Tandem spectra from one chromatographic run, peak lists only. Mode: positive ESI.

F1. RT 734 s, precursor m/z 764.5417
{"x": [117.0933, 380.2524, 389.2598, 409.2762, 438.2984, 438.7993, 467.3191, 496.3408, 496.8360, 764.5416],
 "I": [18, 19, 21, 33, 33, 20, 35, 24, 23, 999]}

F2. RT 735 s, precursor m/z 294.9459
{"x": [76.9332, 115.9667, 117.9637, 119.9560, 134.0920, 135.9779, 158.9680, 175.1470, 208.2216, 229.9676],
 "I": [98, 999, 714, 150, 124, 100, 374, 97, 98, 168]}

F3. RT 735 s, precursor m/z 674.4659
{"x": [99.0847, 409.2708, 411.9288, 417.2898, 467.3179, 496.8397, 570.3702, 670.6942, 670.9851, 674.4637],
 "I": [102, 109, 97, 100, 170, 127, 100, 98, 116, 999]}

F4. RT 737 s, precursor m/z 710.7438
{"x": [327.2317, 373.2353, 403.2542, 429.2906, 512.3267, 555.3687, 664.0449, 674.2185, 707.7540, 710.7393],
 "I": [290, 516, 273, 263, 290, 286, 270, 360, 413, 999]}

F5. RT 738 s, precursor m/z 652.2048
{"x": [158.9718, 343.8869, 505.3622, 525.3650, 526.3584, 583.9072, 611.7178, 647.9854, 649.4205, 652.2042],
 "I": [106, 92, 92, 135, 109, 121, 93, 91, 96, 999]}

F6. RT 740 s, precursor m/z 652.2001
{"x": [150.0955, 373.2413, 416.2829, 460.3038, 460.8079, 481.8270, 524.3779, 576.9134, 631.5967, 652.2026],
 "I": [98, 143, 98, 119, 112, 120, 99, 119, 99, 999]}

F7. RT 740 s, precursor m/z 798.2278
{"x": [128.0721, 409.2701, 525.3616, 555.8889, 582.8351, 603.4412, 605.4195, 737.5259, 778.5396, 798.2313],
 "I": [117, 118, 128, 122, 120, 125, 133, 131, 122, 999]}

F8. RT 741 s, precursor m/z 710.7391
{"x": [186.1320, 352.2339, 373.2389, 413.1649, 431.2968, 483.3431, 663.6780, 689.2554, 707.4668, 710.7350],
 "I": [114, 126, 217, 108, 116, 114, 114, 123, 139, 999]}

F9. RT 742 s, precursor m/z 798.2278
{"x": [221.0098, 351.7304, 409.7752, 431.2776, 433.2856, 438.2898, 525.3582, 665.4533, 792.7526, 798.2280],
 "I": [126, 114, 91, 114, 114, 104, 122, 83, 95, 999]}

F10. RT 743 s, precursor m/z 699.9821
{"x": [158.9665, 265.2482, 389.2453, 407.2626, 421.2709, 437.2719, 584.3846, 650.4412, 663.2162, 699.9821],
 "I": [237, 172, 219, 190, 165, 176, 204, 176, 241, 999]}

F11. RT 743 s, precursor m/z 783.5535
{"x": [186.1320, 380.2546, 409.2703, 447.3121, 524.8748, 563.3883, 729.1124, 764.2094, 764.5384, 783.5530],
 "I": [141, 108, 114, 129, 95, 97, 92, 101, 181, 999]}

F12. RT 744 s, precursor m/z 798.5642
{"x": [373.2522, 375.2426, 431.2984, 431.8146, 468.3454, 489.8311, 496.3410, 563.4005, 679.4964, 798.5634],
 "I": [72, 62, 69, 49, 51, 63, 60, 53, 59, 999]}

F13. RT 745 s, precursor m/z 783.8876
{"x": [322.2197, 380.2517, 447.3083, 496.3404, 525.8617, 764.2116, 764.5432, 764.8718, 769.5242, 783.8892],
 "I": [47, 57, 44, 58, 50, 51, 69, 54, 54, 999]}

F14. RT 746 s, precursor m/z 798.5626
{"x": [224.1424, 402.7713, 409.7758, 431.2828, 467.3170, 489.3152, 489.8316, 642.4489, 665.4593, 798.5643],
 "I": [47, 63, 55, 55, 50, 59, 66, 58, 49, 999]}

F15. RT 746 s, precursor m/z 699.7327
{"x": [158.9664, 226.9518, 347.2153, 374.2755, 402.2672, 489.8445, 513.3422, 525.3657, 681.6104, 699.7327],
 "I": [132, 135, 111, 104, 190, 118, 107, 127, 119, 999]}

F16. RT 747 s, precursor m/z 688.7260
{"x": [255.0627, 555.7009, 612.4044, 651.9263, 673.9402, 674.2139, 674.4609, 685.2066, 685.9614, 688.7241],
 "I": [193, 197, 214, 186, 184, 184, 200, 186, 184, 999]}

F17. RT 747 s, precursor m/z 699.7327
{"x": [418.2906, 438.2964, 461.3057, 525.8580, 633.4310, 649.9533, 662.9619, 663.1984, 697.4732, 699.7332],
 "I": [206, 214, 212, 229, 188, 184, 267, 216, 249, 999]}

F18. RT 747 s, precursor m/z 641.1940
{"x": [172.0376, 255.0645, 366.2578, 380.2527, 516.3567, 628.8314, 638.4630, 639.3768, 639.4118, 641.1915],
 "I": [110, 105, 100, 102, 107, 124, 127, 156, 125, 999]}

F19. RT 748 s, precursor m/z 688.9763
{"x": [221.0029, 289.1693, 401.9364, 426.2833, 490.3331, 509.3365, 532.6816, 675.2107, 685.4773, 688.9753],
 "I": [207, 220, 196, 191, 182, 169, 178, 171, 200, 999]}

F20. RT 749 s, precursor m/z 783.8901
{"x": [409.2756, 410.2699, 438.2965, 467.8204, 496.3400, 505.3410, 526.3649, 679.4714, 764.2170, 783.8896],
 "I": [30, 28, 42, 33, 36, 31, 33, 32, 50, 999]}

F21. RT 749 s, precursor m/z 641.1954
{"x": [373.2463, 378.9135, 389.2494, 402.2601, 438.3036, 453.2919, 612.4353, 633.5225, 637.9384, 641.1998],
 "I": [177, 266, 125, 143, 145, 145, 127, 152, 129, 999]}

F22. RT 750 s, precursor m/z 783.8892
{"x": [186.1280, 233.1819, 409.2748, 409.7788, 447.3004, 467.3206, 496.3333, 525.8575, 554.3789, 783.8879],
 "I": [34, 34, 58, 48, 39, 49, 60, 33, 31, 999]}

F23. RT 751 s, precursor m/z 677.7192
{"x": [146.9147, 215.1540, 368.2316, 503.3521, 613.1235, 663.4540, 674.2263, 674.9662, 675.4533, 677.7190],
 "I": [274, 292, 322, 270, 288, 340, 274, 448, 307, 999]}

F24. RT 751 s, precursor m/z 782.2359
{"x": [273.1869, 380.7534, 409.2753, 447.3070, 467.3201, 467.8214, 468.3097, 525.3604, 545.3791, 679.4733],
 "I": [751, 739, 757, 728, 999, 987, 757, 814, 733, 716]}

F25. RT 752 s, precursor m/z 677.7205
{"x": [252.1679, 343.2228, 388.2440, 417.7516, 495.3115, 511.3362, 663.1158, 666.0011, 676.1669, 677.7210],
 "I": [183, 251, 168, 157, 163, 163, 157, 247, 192, 999]}

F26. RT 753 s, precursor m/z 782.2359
{"x": [351.2305, 351.7433, 409.7792, 438.2966, 496.3437, 525.3597, 583.9016, 679.4818, 680.4756, 779.2183],
 "I": [710, 581, 548, 999, 481, 677, 644, 703, 492, 533]}

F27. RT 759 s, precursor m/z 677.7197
{"x": [178.9041, 373.2351, 431.2894, 438.2916, 461.2999, 473.1565, 518.3539, 656.4363, 674.5029, 677.7190],
 "I": [85, 97, 72, 83, 75, 86, 68, 105, 69, 999]}

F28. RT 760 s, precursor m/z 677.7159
{"x": [373.2397, 403.7565, 443.1700, 447.3028, 475.8113, 508.6804, 555.3760, 651.4424, 674.9607, 677.7147],
 "I": [86, 80, 79, 65, 80, 92, 64, 66, 67, 999]}

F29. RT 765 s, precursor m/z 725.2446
{"x": [243.1610, 335.2261, 337.7240, 460.3045, 503.6862, 555.3885, 562.3754, 643.4366, 688.7082, 725.2494],
 "I": [146, 148, 148, 173, 148, 180, 142, 159, 155, 999]}

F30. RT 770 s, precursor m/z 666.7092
{"x": [409.7782, 411.2726, 438.7900, 459.3127, 467.3102, 526.3579, 532.3563, 555.8726, 663.4487, 666.7133],
 "I": [97, 97, 119, 91, 133, 101, 91, 130, 91, 999]}

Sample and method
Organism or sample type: Mus musculus
Mass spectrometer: maXis
Sample: treatment: drinking water only (control); material: feces; method: C18 reverse phase, positive ESI LC-MS/MS; time: day of treatment: d2; treatment stage: Treatment
